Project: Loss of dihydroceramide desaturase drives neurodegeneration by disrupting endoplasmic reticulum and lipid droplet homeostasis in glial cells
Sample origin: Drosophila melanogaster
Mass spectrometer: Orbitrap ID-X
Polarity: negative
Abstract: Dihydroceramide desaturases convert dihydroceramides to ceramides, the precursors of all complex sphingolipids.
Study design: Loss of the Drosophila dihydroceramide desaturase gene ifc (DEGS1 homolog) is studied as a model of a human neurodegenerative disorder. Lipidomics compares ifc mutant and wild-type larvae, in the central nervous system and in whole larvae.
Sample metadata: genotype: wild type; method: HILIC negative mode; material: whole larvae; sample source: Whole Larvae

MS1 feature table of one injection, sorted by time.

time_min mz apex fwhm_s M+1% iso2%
4.81 166.054 5.8e4 4 - -
4.81 131.035 5.7e4 11 - -
4.81 202.083 2.3e4 6 - -
4.81 153.017 1.4e4 13 - -
4.82 147.030 9.5e4 27 - -
4.82 179.056 8.1e4 7 5 -
4.82 161.045 4.8e4 13 6 -
4.82 242.052 2.5e4 12 - -
4.82 114.060 1.5e4 7 - -
4.83 129.019 7.2e4 27 7 -
4.83 173.489 1.2e4 3 - -
4.84 76.970 5.7e4 5 - -
4.87 383.100 1.1e5 6 10 -
4.87 141.021 5.1e4 7 - -
4.87 196.054 4.8e4 8 22 -
4.87 119.025 4.6e4 20 - -
4.87 291.049 4.1e4 7 7 -
4.87 281.088 2.7e4 7 - -
4.87 382.104 2.2e4 6 - -
4.87 141.031 1.4e4 23 - -
4.88 92.025 4.0e4 3 - -
4.88 394.077 2.4e4 9 - -
4.88 159.031 2.1e4 12 - -
4.89 78.959 1.8e5 4 - -
4.89 88.041 8.7e4 2 5 -
4.89 135.945 6.2e4 6 - -
4.90 99.020 6.7e4 9 - -
4.90 76.970 6.4e4 2 - -
4.90 90.010 4.4e4 11 - -
4.90 96.977 2.7e4 19 - -
4.90 157.052 2.1e4 11 - -
4.91 78.959 1.9e5 7 - -
4.91 91.030 6.7e4 7 - -
4.91 168.078 3.4e4 12 - -
4.92 91.022 1.1e5 7 - -
4.92 116.934 1.9e4 14 - -
4.92 112.052 5.7e4 11 - -
4.92 76.970 5.5e4 3 - -
4.93 166.054 7.2e4 12 - -
4.93 191.020 5.5e4 14 - -
4.93 141.021 5.3e4 7 - -
4.93 231.099 1.8e4 14 - -
4.93 259.094 1.6e4 8 - -
4.93 359.157 1.4e4 11 - -
4.95 83.025 6.5e4 6 - -
4.96 97.041 5.9e4 2 - -
4.97 97.041 6.3e4 8 - -
4.98 90.010 4.0e4 13 - -
4.98 98.025 3.3e4 3 - -
4.98 116.072 1.3e5 2 - -
5.01 128.035 1.8e5 26 - -
5.01 202.049 1.5e5 22 6 -
5.01 99.020 7.8e4 10 - -
5.01 135.945 6.9e4 46 - -
5.01 141.021 5.7e4 11 - -
5.01 292.059 2.6e4 2 - -
5.02 214.072 2.1e4 16 - -
5.02 91.030 7.8e4 11 - -
5.02 120.054 5.3e4 2 - -
5.02 199.170 1.5e4 11 - -
5.03 76.970 7.9e4 11 - -
5.03 463.159 4.5e4 6 - -
5.03 122.036 1.5e4 3 - -
5.04 112.052 6.7e4 30 - -
5.04 136.943 4.4e4 59 - -
5.04 157.052 2.4e4 14 - -
5.04 127.051 1.4e4 4 - -
5.04 178.051 1.7e5 54 - -
5.04 283.264 1.1e5 28 - -
5.04 202.085 5.8e4 2 - -
5.04 172.063 2.4e4 12 - -
5.04 163.059 1.6e4 7 - -
5.04 228.205 1.3e4 4 - -
5.05 116.025 4.8e4 22 - -
5.05 391.155 4.5e4 9 - -
5.05 360.130 4.5e4 10 - -
5.05 179.712 1.5e4 7 - -
5.05 147.033 1.2e4 4 - -
5.05 245.090 1.2e4 6 - -
5.06 201.071 2.4e4 7 - -
5.06 133.041 2.3e4 6 - -
5.06 137.036 1.2e4 12 - -
5.07 383.123 1.6e5 11 22 -
5.07 245.078 5.4e4 8 - -
5.07 94.038 3.8e4 7 - -
5.07 133.053 1.7e4 7 - -
5.07 120.057 1.4e4 24 - -
5.07 107.050 1.1e5 9 - -
5.07 136.077 5.3e4 8 - -
5.07 92.025 4.0e4 19 - -
5.07 202.090 2.0e4 4 - -
5.07 237.125 1.3e4 7 - -
5.08 164.072 7.1e4 2 - -
5.08 217.049 7.0e4 2 - -
5.08 96.970 5.5e4 1 - -
5.08 148.044 2.9e4 4 - -
5.08 174.957 2.4e4 4 - -
5.08 202.100 1.8e4 5 - -
5.08 130.051 1.3e4 8 - -
5.09 128.035 2.0e5 10 - -
